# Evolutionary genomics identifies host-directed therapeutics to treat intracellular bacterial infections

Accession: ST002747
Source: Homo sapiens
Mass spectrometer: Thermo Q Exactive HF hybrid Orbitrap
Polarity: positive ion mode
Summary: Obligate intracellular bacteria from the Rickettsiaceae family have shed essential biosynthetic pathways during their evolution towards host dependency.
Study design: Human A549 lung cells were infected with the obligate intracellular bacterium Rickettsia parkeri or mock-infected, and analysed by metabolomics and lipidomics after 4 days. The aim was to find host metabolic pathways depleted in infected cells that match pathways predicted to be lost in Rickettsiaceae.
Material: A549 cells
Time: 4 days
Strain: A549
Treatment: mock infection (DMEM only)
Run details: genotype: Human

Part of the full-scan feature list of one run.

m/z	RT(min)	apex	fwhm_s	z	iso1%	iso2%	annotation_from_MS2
583.324	6.53	2.9e6	3	1	29	8
263.142	6.55	2.8e6	3	1	14	6
265.154	6.55	1.0e7	3	1	15	1	Valylphenylalanine, C14H20N2O3 [M+H]+
230.186	6.58	1.1e7	3	1	11	1
118.065	6.65	2.9e6	2	-	-	-
713.066	6.70	4.9e6	11	-	-	-
715.063	6.73	4.0e6	11	1	9	58
711.069	6.75	4.3e6	11	1	11	-
205.097	6.80	4.3e6	5	1	12	-	Tryptophan, C11H12N2O2 [M+H]+
210.128	6.80	3.8e6	5	1	12	1
166.086	6.84	8.7e6	5	1	10	-	C9H12NO2+
174.136	6.85	6.2e6	5	1	9	-
114.893	6.86	1.2e7	3	-	-	-
112.896	6.88	2.6e7	5	-	-	-
114.893	6.88	1.2e7	2	-	-	-
713.067	6.94	4.7e6	5	1	10	82
711.069	6.94	4.0e6	5	1	11	-
132.102	6.95	4.5e6	3	-	-	-
86.096	6.98	5.4e6	2	-	-	-
132.102	7.00	3.7e7	3	1	0	-	C6H14NO2+
204.123	7.03	3.4e8	4	1	10	1	Acetylcarnitine, C9H17NO4 [M+H]+
207.142	7.03	5.6e7	4	1	10	1
178.086	7.03	4.2e6	3	1	11	-	C10H12NO2+
118.065	7.05	3.1e6	8	1	10	-
144.102	7.07	7.1e6	3	1	7	-
112.896	7.07	3.1e6	6	-	-	-
74.096	7.08	3.8e6	6	-	-	-
262.165	7.10	8.3e6	3	1	14	1	CAR 5:0;O, C12H23NO5 [M+H]+
86.096	7.15	2.3e7	3	1	6	-	C5H12N+
260.053	7.15	8.2e6	5	1	9	-
132.102	7.16	8.4e7	3	1	0	-	C6H14NO2+
133.105	7.16	5.6e6	4	1	6	-
118.086	7.17	4.4e8	2	-	-	-
242.118	7.17	3.9e6	4	1	13	-
204.087	7.18	3.8e6	6	1	9	-	C8H14NO5+
284.099	7.19	1.0e7	3	1	10	-	C10H14N5O5+
156.042	7.19	5.5e6	3	1	5	6
322.055	7.19	4.7e6	4	1	10	7	C10H13KN5O5+
152.057	7.19	3.4e6	3	-	-	-	C5H6N5O+
222.097	7.19	2.7e6	6	-	-	-	C8H16NO6+
121.105	7.20	3.5e6	3	1	6	-
118.082	7.20	4.0e6	2	-	-	-
118.066	7.20	2.7e6	2	-	-	-
249.126	7.21	3.1e6	6	1	13	7	C10H20N2O3S [M+H]+
119.090	7.22	3.6e7	4	-	-	-
217.155	7.24	9.9e6	3	1	12	-
62.060	7.24	3.5e6	5	-	-	-
229.155	7.26	3.8e6	5	1	12	-
224.113	7.28	3.1e7	3	1	8	1	C8H18NO6+
262.069	7.28	9.8e6	3	1	9	8
246.095	7.28	5.6e6	4	1	9	2
419.232	7.28	3.9e6	3	1	20	3	C18H35N4O5S+
118.065	7.31	2.7e6	13	-	-	-
282.120	7.34	6.6e6	4	1	11	1
150.058	7.35	1.5e7	2	1	5	5	Methionine, C5H11NO2S [M+H]+
158.109	7.35	4.3e6	4	1	4	3
131.118	7.36	1.1e7	3	1	6	-	C6H15N2O+
150.117	7.36	2.7e6	2	1	4	-
64.016	7.37	3.3e6	1	-	-	-
203.223	7.38	3.7e6	4	1	11	-	Spermine, C10H26N4 [M+H]+
90.977	7.38	1.4e7	1	-	-	-
146.117	7.40	7.5e7	2	1	8	-	C7H16NO2+
64.016	7.40	4.4e7	2	-	-	-
146.118	7.42	6.3e7	2	-	-	-	C7H16NO2+
158.964	7.42	4.9e7	2	-	-	-
244.079	7.42	4.9e6	5	-	-	-
90.977	7.43	1.2e8	3	-	-	-
64.016	7.45	5.4e7	2	-	-	-
64.016	7.45	6.3e7	4	-	-	-
236.071	7.47	4.8e6	33	1	12	6
80.948	7.48	2.7e6	6	-	-	-
90.977	7.49	2.2e8	5	-	-	-
158.964	7.49	1.0e8	4	1	2	1
64.016	7.49	7.4e7	4	-	-	-
226.951	7.49	3.3e8	15	1	3	1
362.926	7.49	5.7e7	13	1	6	2
294.939	7.49	5.3e7	15	1	4	2
430.914	7.49	4.1e7	12	1	6	2
498.901	7.49	2.4e7	11	1	8	4
566.888	7.49	1.5e7	11	1	8	5
634.876	7.49	9.9e6	11	1	11	4
702.863	7.49	7.4e6	11	1	10	4
132.003	7.49	5.2e6	5	-	-	-
770.850	7.49	4.8e6	11	-	-	-
216.923	7.49	4.6e6	8	-	-	-
838.838	7.49	3.8e6	11	1	11	-
158.964	7.51	9.6e7	7	-	-	-
105.042	7.52	4.3e6	13	-	-	-
90.977	7.57	2.0e8	7	-	-	-
64.016	7.57	8.7e7	5	-	-	-
397.165	7.58	1.9e7	3	1	17	4
132.003	7.60	3.9e6	7	-	-	-
64.016	7.61	7.7e7	3	-	-	-
206.040	7.61	8.0e6	5	1	6	-
162.076	7.61	1.0e7	5	1	6	-	Glutamic acid gamma methyl ester, C6H11NO4 [M+H]+
158.964	7.64	7.3e7	2	-	-	-
90.977	7.64	1.6e8	3	-	-	-
246.095	7.66	1.4e7	4	1	9	1
158.964	7.67	5.9e7	2	-	-	-
64.016	7.68	4.8e7	2	-	-	-
64.016	7.70	5.9e7	6	-	-	-
90.977	7.71	1.4e8	9	-	-	-
158.964	7.71	6.9e7	6	-	-	-
189.134	7.71	7.3e6	6	-	-	-	C7H17N4O2+
139.098	7.76	2.7e6	6	-	-	-	C6H11N4+
64.016	7.77	4.2e7	2	-	-	-
64.016	7.80	6.0e7	3	-	-	-
158.964	7.82	7.0e7	2	-	-	-
118.086	7.82	3.9e6	12	-	-	-
132.003	7.82	3.6e6	7	-	-	-
64.016	7.83	5.9e7	1	-	-	-
160.034	7.83	3.0e6	9	-	-	-
90.977	7.87	1.7e8	6	-	-	-
158.964	7.87	7.5e7	5	-	-	-
162.112	7.88	8.8e7	7	1	7	-	C7H16NO3+
64.016	7.88	6.5e7	5	-	-	-
165.131	7.88	1.6e7	7	1	8	-
205.068	7.88	1.0e7	6	1	6	-
184.094	7.88	8.1e6	7	1	9	-
116.071	7.90	1.3e7	10	1	6	-
64.016	7.92	4.3e7	2	-	-	-
118.065	7.94	3.3e6	9	-	-	-
122.081	7.96	6.6e6	4	1	5	-
175.108	7.96	3.6e6	3	1	7	-
64.016	7.97	9.8e6	4	-	-	-
260.160	8.00	2.8e6	3	1	11	-
261.088	8.01	6.6e6	2	1	9	4	C8H18N2O4S [M+Na]+
239.106	8.02	1.9e7	2	1	8	4	C8H19N2O4S+
219.134	8.04	4.0e6	3	1	11	-	C9H19N2O4+
90.055	8.05	3.7e7	2	-	-	-
132.077	8.06	2.5e8	1	1	0	-	C4H10N3O2+
154.059	8.06	2.3e7	2	1	5	-
263.146	8.07	9.8e6	2	1	9	-
136.048	8.07	8.6e6	2	1	4	-
110.027	8.07	3.0e6	3	-	-	-	C2H8NO2S+
132.077	8.08	3.9e8	2	1	0	-	C4H10N3O2+
93.074	8.08	1.6e8	1	-	-	-
133.080	8.08	1.7e7	3	1	1	-
133.074	8.08	4.2e6	3	1	4	-
90.055	8.09	9.3e7	3	1	3	-
137.038	8.09	8.4e6	5	1	4	-
93.074	8.10	3.7e8	3	1	3	-
335.095	8.11	7.7e6	3	1	16	2
64.016	8.14	3.2e6	8	-	-	-
269.161	8.14	3.2e6	4	1	12	-
305.098	8.17	4.5e6	2	1	13	5
129.066	8.22	1.0e7	3	1	6	-	C5H9N2O2+
203.175	8.23	7.5e6	3	1	11	-	C10H23N2O2+
217.118	8.25	1.2e7	5	1	10	1	C9H17N2O4+
74.060	8.25	3.6e6	2	1	4	-
239.100	8.25	3.0e6	5	1	9	-	C9H16N2NaO4+
164.029	8.25	3.0e6	4	1	4	-
120.065	8.26	5.8e7	4	1	0	1	C4H10NO3+
102.055	8.26	7.3e6	4	1	5	-
74.060	8.26	3.8e6	3	1	4	-
335.095	8.27	3.3e6	3	1	13	2
173.092	8.27	3.4e7	3	1	7	1
93.074	8.29	5.4e6	8	-	-	-
568.309	8.30	2.8e6	3	1	30	6	C25H42N7O8+
247.129	8.31	8.7e6	3	1	12	1	Val-Glu, C10H18N2O5 [M+H]+
233.113	8.33	4.3e6	3	1	10	-
179.048	8.34	2.8e7	4	1	5	4	Cys-gly, C5H10N2O3S [M+H]+
161.092	8.34	1.8e7	3	1	6	1
162.022	8.34	3.0e6	3	1	6	4	C5H8NO3S+
205.118	8.36	8.8e6	3	1	8	-
161.128	8.37	3.0e7	4	1	8	-	C7H17N2O2+
76.039	8.37	1.1e7	2	-	-	-
144.102	8.37	6.0e6	4	1	7	-	C7H14NO2+
118.065	8.37	3.9e6	13	-	-	-
361.208	8.38	2.8e6	3	1	16	-	C15H29N4O6+
122.081	8.39	3.5e6	15	1	5	-
76.039	8.40	1.2e7	3	1	3	-
118.065	8.40	3.5e6	4	-	-	-
406.132	8.43	7.4e7	4	1	17	3
384.150	8.43	1.0e7	3	1	15	3	Gal.beta.1-4GlcNAc, C14H25NO11 [M+H]+
93.074	8.43	3.9e6	5	-	-	-
401.176	8.43	3.0e6	3	1	17	3
246.145	8.44	6.3e6	3	1	10	1	C10H20N3O4+
268.127	8.44	3.1e6	3	1	13	-	C10H19N3NaO4+
317.182	8.46	2.8e6	3	1	15	-	C13H25N4O5+
118.065	8.47	4.0e6	6	-	-	-
245.113	8.49	1.4e7	3	1	11	1
375.198	8.51	4.3e6	3	1	15	2	C14H27N6O6+
166.053	8.53	3.9e6	4	1	5	5
195.079	8.53	3.4e6	3	-	-	-
174.103	8.54	1.4e8	3	1	5	5
196.085	8.54	3.8e7	3	1	5	4
173.097	8.54	1.2e7	3	-	-	-
347.199	8.54	5.7e6	2	1	9	9
369.181	8.54	5.3e6	2	1	10	8
157.077	8.54	4.3e6	3	1	7	4
368.229	8.56	3.2e6	3	1	20	-
88.069	8.56	2.9e6	1	-	-	-
152.108	8.57	2.1e8	2	1	6	1
135.081	8.57	6.5e7	2	1	6	-
130.050	8.57	2.5e7	2	1	6	1
151.101	8.57	1.9e7	2	-	-	-
169.058	8.57	4.4e6	3	-	-	-
147.076	8.57	6.5e7	3	1	5	1	C5H11N2O3+
174.090	8.57	1.5e7	3	1	7	-
134.075	8.58	1.1e7	3	-	-	-
88.069	8.58	7.3e6	3	-	-	-
84.044	8.59	3.4e6	4	-	-	-
89.076	8.60	9.6e6	5	1	4	-
258.110	8.61	9.3e8	4	1	9	1
280.092	8.61	4.4e7	3	1	8	1
515.213	8.61	2.8e7	2	1	19	5	C16H41N2O12P2+
64.526	8.61	1.0e7	5	-	-	-
537.194	8.61	9.8e6	2	1	19	-	C16H40N2NaO12P2+
104.107	8.61	8.8e6	4	1	9	-	C5H14NO+
259.107	8.61	3.1e6	4	-	-	-
64.527	8.62	7.4e6	3	-	-	-
203.102	8.63	7.7e6	6	1	11	-
601.161	8.63	2.8e6	4	1	29	-
106.050	8.64	5.5e6	2	-	-	-
322.077	8.64	5.4e7	3	1	13	2	C11H16NO10+
118.065	8.64	4.1e6	7	-	-	-
106.050	8.66	9.4e6	3	1	4	-
109.069	8.66	1.0e7	3	1	4	-
244.129	8.67	2.5e7	3	1	11	-
132.077	8.67	9.9e6	4	-	-	-
245.113	8.67	6.3e6	5	1	11	-
344.059	8.67	5.4e6	7	1	15	-	C11H15NNaO10+
219.097	8.67	4.5e6	3	1	11	-
227.102	8.67	4.0e6	5	1	11	-	C10H15N2O4+
191.102	8.69	4.9e6	4	1	8	-
349.117	8.70	4.1e6	4	1	14	4	C12H21N4O6S+
269.161	8.70	3.1e6	4	1	12	-
133.061	8.72	2.0e7	3	1	5	-
132.077	8.72	1.3e7	25	1	5	2
322.187	8.73	3.8e6	5	1	14	-
84.044	8.74	7.6e6	1	-	-	-
87.063	8.75	6.1e6	2	1	10	-
385.129	8.76	1.5e7	4	1	16	4	S-adenosylhomocysteine, C14H20N6O5S [M+H]+
159.149	8.76	3.1e6	4	1	10	-	C8H19N2O+
148.060	8.76	3.8e8	4	1	6	1	C5H9NO4 [M+H]+
151.079	8.76	1.2e8	3	1	1	1
130.050	8.76	5.4e7	4	1	5	1
84.044	8.76	2.6e7	4	1	2	-
133.069	8.76	1.4e7	3	1	5	-
102.055	8.76	1.1e7	3	1	5	-
152.082	8.76	6.5e6	3	-	-	-
153.092	8.76	6.2e6	3	1	6	-
150.073	8.76	4.8e6	3	-	-	-
218.113	8.76	4.2e6	4	1	10	-
86.057	8.76	3.7e6	3	-	-	-
105.074	8.76	3.4e6	3	1	5	-
87.063	8.77	7.3e6	2	1	8	-
332.147	8.78	6.0e6	4	1	12	-
288.203	8.80	1.6e7	3	1	12	1
100.076	8.80	2.9e6	6	-	-	-
269.161	8.80	4.8e6	4	-	-	-
118.065	8.81	4.0e6	6	-	-	-
221.113	8.81	4.0e6	3	1	9	-
177.087	8.82	6.5e6	4	1	7	-	C6H13N2O4+
84.044	8.82	5.6e6	2	-	-	-
100.076	8.82	3.7e6	1	1	6	-
159.076	8.82	3.5e6	3	1	8	-	C6H11N2O3+
176.103	8.83	1.1e7	4	1	8	-	Citrulline, C6H13N3O3 [M+H]+
188.176	8.83	2.0e8	4	1	10	-	N1-Acetylspermidine, C9H21N3O [M+H]+
171.149	8.83	6.5e6	4	1	9	-	C9H19N2O+
100.076	8.84	4.7e6	4	1	5	-
93.074	8.84	3.0e6	7	-	-	-
230.113	8.85	6.0e6	3	-	-	-
118.065	8.87	4.8e6	3	-	-	-
216.063	8.88	9.8e6	4	1	6	1
288.203	8.91	1.1e7	3	1	12	1
118.065	8.91	3.8e6	3	-	-	-
310.113	8.91	3.7e6	5	1	12	-	C11H20NO9+
219.097	8.92	6.9e6	4	1	9	-
203.150	8.94	1.4e8	3	1	9	-
380.112	8.94	1.3e7	2	1	15	4
290.134	8.97	4.0e6	3	1	12	-
118.065	9.00	4.3e6	5	-	-	-
348.070	9.01	1.9e7	6	1	10	2
170.092	9.01	9.3e6	7	1	7	-
330.073	9.03	4.5e6	5	1	11	6
308.091	9.04	3.6e8	3	1	11	4
615.174	9.04	9.1e6	3	1	27	11
77.021	9.04	4.3e6	3	-	-	-
179.048	9.04	2.9e6	4	1	6	5
77.023	9.04	2.9e6	3	-	-	-
118.065	9.06	4.2e6	4	-	-	-
741.908	9.06	3.5e6	3	2	54	-
231.097	9.08	1.5e7	3	1	10	1
325.043	9.10	1.1e7	2	1	11	-
206.055	9.10	7.9e6	2	-	-	-
367.139	9.11	1.0e8	2	1	11	-
170.058	9.11	1.3e7	2	-	-	-
353.123	9.11	1.1e7	2	-	-	-
118.065	9.11	3.7e6	4	-	-	-
339.108	9.11	3.0e6	2	-	-	-
184.073	9.12	2.2e9	2	1	5	1	C5H15NO4P+
185.071	9.12	7.0e6	2	-	-	-
508.109	9.12	6.7e6	2	1	15	-
125.000	9.12	6.6e6	3	-	-	-	C2H6O4P+
86.096	9.12	4.5e6	3	-	-	-
249.054	9.13	3.2e6	3	-	-	-	C8H13N2O5S+
288.203	9.14	3.5e6	4	1	12	-
98.984	9.15	1.7e7	2	-	-	-
260.197	9.15	3.5e6	4	1	13	-	C12H26N3O3+
203.150	9.16	2.1e7	2	1	10	-	C8H19N4O2+
134.045	9.17	2.3e7	4	1	5	1	C4H7NO4 [M+H]+
206.152	9.19	4.8e6	4	2	21	-
118.065	9.19	4.1e6	3	-	-	-
188.176	9.19	8.8e6	3	1	10	-	N1-Acetylspermidine, C9H21N3O [M+H]+
357.249	9.21	6.6e6	3	1	19	2
185.128	9.22	9.6e6	3	2	20	-
179.128	9.22	7.9e6	3	2	21	-
369.249	9.22	7.1e6	3	1	20	3	C18H33N4O4+
98.984	9.24	6.3e6	6	-	-	-
118.065	9.27	4.8e6	6	-	-	-
285.168	9.28	4.9e6	3	2	25	-
189.160	9.29	2.9e7	3	1	10	-	Nepsilon,nepsilon,nepsilon-trimethyllysine, C9H20N2O2 [M+H]+
279.198	9.29	1.3e7	3	2	27	-
246.181	9.30	1.8e7	3	1	12	1	C11H24N3O3+
274.187	9.30	4.6e6	3	1	11	-
312.178	9.35	5.3e6	3	3	49	-
353.211	9.35	4.1e6	3	2	44	-
242.642	9.35	4.0e6	3	2	30	-
310.113	9.35	3.1e6	8	-	-	-
89.107	9.35	2.9e6	2	1	4	-
72.081	9.36	3.2e6	3	1	6	-
118.065	9.37	4.4e6	4	-	-	-
89.107	9.37	3.1e6	3	1	4	-
249.108	9.37	5.3e6	2	1	10	-	C9H17N2O6+
204.087	9.39	2.9e6	5	1	9	5	C8H14NO5+
417.270	9.39	2.8e6	3	1	25	-
277.103	9.40	3.1e6	3	1	11	-	.gamma.-Glutamyl-L-glutamic Acid, C10H16N2O7 [M+H]+
136.589	9.40	3.2e6	3	-	-	-
272.171	9.40	2.9e6	3	1	13	-	C11H22N5O3+
205.155	9.42	3.4e7	3	1	9	-	C9H21N2O3+
156.077	9.42	5.6e7	3	1	7	1	histidine, C6H9N3O2 [M+H]+
110.071	9.42	6.3e6	3	1	5	-	C5H8N3+
193.082	9.42	2.8e6	3	1	10	-
188.115	9.44	8.4e6	3	2	18	-
375.224	9.44	4.3e6	3	1	18	-	C16H31N4O6+
282.118	9.46	3.7e6	3	1	14	-	C10H20NO8+
132.077	9.47	1.3e7	19	-	-	-
220.081	9.47	2.7e6	13	-	-	-	C8H13NO6 [M+H]+
175.119	9.49	9.6e7	3	1	6	-	Arginine, C6H14N4O2 [M+H]+
182.163	9.49	5.5e7	3	1	6	-
181.157	9.49	7.7e6	3	-	-	-
118.065	9.49	4.2e6	8	-	-	-
191.066	9.49	3.9e6	3	1	7	-
574.094	9.51	9.9e6	3	1	17	4
348.177	9.51	5.0e6	3	2	29	-
244.165	9.53	5.8e6	8	1	13	-	C11H22N3O3+
184.073	9.56	2.8e8	22	1	5	-	C5H15NO4P+
147.113	9.56	8.6e7	3	1	6	-
275.052	9.56	2.3e7	3	1	8	2
130.086	9.56	2.2e7	3	1	7	-	C6H12NO2+
213.098	9.56	1.2e7	2	1	10	-
155.163	9.56	1.1e7	3	1	6	-
84.081	9.56	6.6e6	2	1	6	-	C5H10N+
324.059	9.56	2.8e6	6	1	12	-
355.154	9.57	2.7e7	3	1	14	4
276.119	9.57	3.6e6	3	1	13	-
84.081	9.59	4.3e6	2	-	-	-	C5H10N+
786.164	9.59	3.7e6	3	1	33	10
364.065	9.60	4.3e6	3	1	11	-
227.114	9.60	4.3e6	3	1	13	-	Carnosine, C9H14N4O3 [M+H]+
246.156	9.63	7.8e6	3	1	10	-	C9H20N5O3+
756.374	9.63	2.9e6	3	2	83	-
504.585	9.63	4.3e6	3	3	79	-
260.053	9.63	2.8e6	3	1	8	-
405.716	9.64	5.4e6	4	2	47	-
98.984	9.65	1.0e7	3	-	-	-
444.103	9.65	5.5e6	4	1	13	2
261.037	9.66	2.1e7	3	1	7	2
278.063	9.66	2.0e7	3	1	7	2
116.011	9.66	4.1e6	3	-	-	-
180.087	9.66	3.1e6	3	1	6	-
293.098	9.66	5.9e6	3	1	11	2	EDTA, C10H16N2O8 [M+H]+
538.588	9.66	3.8e6	3	3	73	-
413.256	9.66	3.7e6	3	2	45	-
218.150	9.69	5.4e6	3	1	9	-	C9H20N3O3+
276.166	9.70	4.2e6	3	1	9	-	C10H22N5O4+
399.144	9.72	1.7e7	4	1	17	4	S-adenosyl-L-methionine, C15H23N6O5S [M]+
212.043	9.72	8.5e6	7	-	-	-	Phosphocreatine, C4H10N3O5P [M+H]+
248.160	9.75	4.0e6	3	1	12	-
664.116	9.75	4.0e7	3	1	25	6
304.161	9.78	4.3e6	3	1	11	-
123.055	9.79	7.4e6	18	-	-	-	Nicotinamide, C6H6N2O [M+H]+
232.140	9.79	6.8e6	3	1	9	-
673.138	9.79	2.8e6	3	1	7	-
204.134	9.80	1.1e7	3	1	8	-
278.063	9.80	3.1e6	4	1	8	-
276.155	9.83	8.9e6	3	1	12	1	C11H22N3O5+
335.074	9.84	4.4e6	3	1	11	2	C9H20O11P+
560.079	9.85	7.6e6	3	1	17	-	C15H24N5O14P2+
223.075	9.86	4.7e6	3	1	8	5
118.065	9.86	4.3e6	7	-	-	-
234.145	9.87	4.6e6	3	1	10	-
290.146	9.87	2.7e6	3	1	11	-
298.187	9.88	5.7e6	5	1	13	-
608.089	9.90	2.6e7	3	1	20	5
204.087	9.90	2.1e7	3	1	8	1	C8H14NO5+
625.115	9.90	1.2e7	3	1	20	5
186.076	9.90	6.0e6	3	1	7	-
